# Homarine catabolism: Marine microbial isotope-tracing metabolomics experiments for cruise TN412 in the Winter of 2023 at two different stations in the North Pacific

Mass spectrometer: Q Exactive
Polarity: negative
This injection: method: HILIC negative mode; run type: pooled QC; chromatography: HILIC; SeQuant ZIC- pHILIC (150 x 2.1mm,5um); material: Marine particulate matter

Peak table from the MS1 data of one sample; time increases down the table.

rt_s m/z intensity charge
5 87.008 2.7e5 -
5 117.019 2.6e5 -
5 124.015 2.2e5 -
5 99.008 1.4e5 -
5 148.015 1.2e5 -
5 124.003 1.1e5 -
6 76.969 2.4e5 -
6 114.933 9.2e4 -
6 68.995 8.6e4 -
8 98.948 2.0e5 -
8 109.076 1.0e5 -
8 246.898 1.0e5 -
8 100.945 7.5e4 -
8 169.928 4.3e4 -
9 272.922 2.3e5 -
9 546.825 2.1e5 -
9 824.726 1.7e5 -
9 484.851 1.2e5 -
9 559.815 1.1e5 -
9 348.388 9.2e4 -
9 244.906 8.1e4 -
9 63.991 7.8e4 -
9 336.901 4.4e4 -
10 157.011 4.3e4 -
10 221.154 3.9e4 -
10 272.019 7.3e4 -
11 91.021 2.3e5 -
11 213.074 1.8e5 -
11 284.268 1.1e5 -
11 114.935 1.0e5 -
11 401.370 7.3e4 -
11 61.027 6.0e4 -
11 116.933 5.9e4 -
11 82.960 4.3e4 -
13 718.762 1.3e5 -
13 312.012 1.3e5 -
13 204.913 1.2e5 -
13 167.931 1.2e5 -
13 202.952 6.6e4 -
13 311.169 4.5e4 -
14 61.002 1.8e5 -
15 61.017 1.2e5 -
15 579.811 8.0e4 -
15 164.964 7.3e4 -
15 738.759 6.2e4 -
15 368.384 6.0e4 -
16 145.983 2.6e5 -
16 61.036 8.8e4 -
18 417.976 5.0e4 -
18 296.908 4.5e4 -
19 350.870 5.8e4 -
19 238.128 4.0e4 -
19 124.003 2.8e4 -
21 408.855 5.8e4 -
21 185.976 3.6e4 -
22 96.987 1.6e5 -
22 632.794 8.9e4 -
22 339.905 4.0e4 -
24 107.035 2.6e5 -
24 81.045 1.3e5 -
24 124.050 1.1e5 -
24 120.056 1.0e5 -
25 665.780 1.3e5 -
25 453.850 6.9e4 -
25 771.744 5.7e4 -
25 152.034 3.2e4 -
26 685.776 8.0e4 -
27 61.003 1.0e5 -
28 125.060 2.7e4 -
29 61.998 1.1e5 -
31 206.047 9.1e4 -
31 335.900 5.8e4 -
31 311.169 3.4e4 -
34 256.236 1.2e5 -
34 146.024 4.4e4 -
34 212.876 2.8e4 -
36 107.035 2.9e5 -
36 91.029 2.2e5 -
36 132.056 1.6e5 -
36 68.013 1.3e5 -
36 123.055 1.1e5 -
36 96.976 3.4e4 -
37 416.842 4.9e4 -
40 78.918 4.5e4 -
40 227.202 3.1e4 -
42 401.370 4.9e4 -
43 238.128 4.3e4 -
43 227.085 2.9e4 -
44 146.024 5.1e4 -
44 124.971 4.2e4 -
44 202.953 3.4e4 -
44 61.017 1.1e5 -
44 157.011 4.5e4 -
44 145.970 4.0e4 -
44 239.107 3.2e4 -
45 99.925 3.0e4 -
47 170.996 4.6e4 -
48 61.027 8.6e4 -
48 311.169 3.6e4 -
51 114.935 8.8e4 -
51 87.008 4.1e4 -
53 61.002 1.2e5 -
53 227.202 2.9e4 -
54 249.046 3.1e4 -
57 106.040 2.0e5 -
57 61.017 1.0e5 -
57 96.008 3.3e4 -
57 204.913 3.1e4 -
59 61.017 1.6e5 -
59 473.283 7.3e4 -
59 89.023 5.7e4 -
60 135.944 2.0e5 -
60 238.128 2.8e4 -
61 221.154 3.4e4 -
61 124.009 3.0e4 -
63 145.970 3.5e4 -
63 101.023 3.1e4 -
64 632.794 5.4e4 -
64 311.169 3.7e4 -
64 99.044 3.3e4 -
65 115.003 3.7e4 -
67 211.278 4.1e4 -
67 112.985 2.8e4 -
68 109.040 1.2e5 -
69 206.163 3.0e4 -
69 248.902 2.4e4 -
70 95.979 3.2e4 -
70 100.039 2.9e4 -
72 239.060 4.3e4 -
72 95.975 3.7e4 -
73 83.024 2.2e5 -
73 165.040 5.9e4 -
73 212.876 3.7e4 -
74 114.935 8.3e4 -
74 99.044 3.5e4 -
76 227.058 3.4e4 -
76 239.113 3.1e4 -
78 82.040 6.3e4 -
78 80.916 5.4e4 -
78 72.008 5.3e4 -
79 429.073 5.2e4 -
79 157.011 3.8e4 -
80 365.061 8.4e4 -
81 351.045 2.2e5 -
81 117.091 9.6e4 -
83 301.048 1.9e5 -
83 315.064 1.0e5 -
83 445.212 4.7e4 -
83 331.060 2.8e4 -
85 379.077 2.8e4 -
86 309.171 1.1e5 -
86 287.033 7.7e4 -
86 129.055 4.5e4 -
87 387.170 9.5e4 -
87 168.989 4.5e4 -
87 227.202 4.1e4 -
88 353.010 6.0e4 -
88 239.129 4.3e4 -
88 124.058 3.4e4 -
89 237.036 2.0e5 -
90 214.080 1.9e5 -
90 61.027 7.7e4 -
90 184.007 5.9e4 -
90 200.173 4.3e4 -
90 124.001 4.2e4 -
91 214.080 2.2e5 -
91 238.128 4.3e4 -
92 185.154 8.9e4 -
93 199.170 2.7e5 -
93 61.027 8.5e4 -
93 329.128 8.2e4 -
93 401.088 7.6e4 -
93 227.092 5.2e4 -
93 203.013 4.7e4 -
94 71.013 6.7e4 -
94 221.154 5.7e4 -
94 163.061 3.7e4 -
94 95.975 3.4e4 -
94 114.935 7.7e4 -
94 211.278 4.8e4 -
95 118.991 1.8e5 -
96 78.918 4.3e4 -
97 141.001 1.2e5 -
97 61.036 8.1e4 -
97 225.113 7.6e4 -
97 222.970 2.9e4 -
98 148.112 5.2e4 -
99 449.203 2.7e5 1
99 165.040 9.5e4 -
99 283.638 5.3e4 -
99 112.984 5.0e4 -
99 288.998 4.7e4 -
99 239.113 3.0e4 -
100 212.133 5.8e4 -
100 377.983 3.5e4 -
101 173.118 1.4e5 -
101 61.017 1.2e5 -
101 211.134 7.4e4 -
101 313.145 7.1e4 -
101 173.005 6.3e4 -
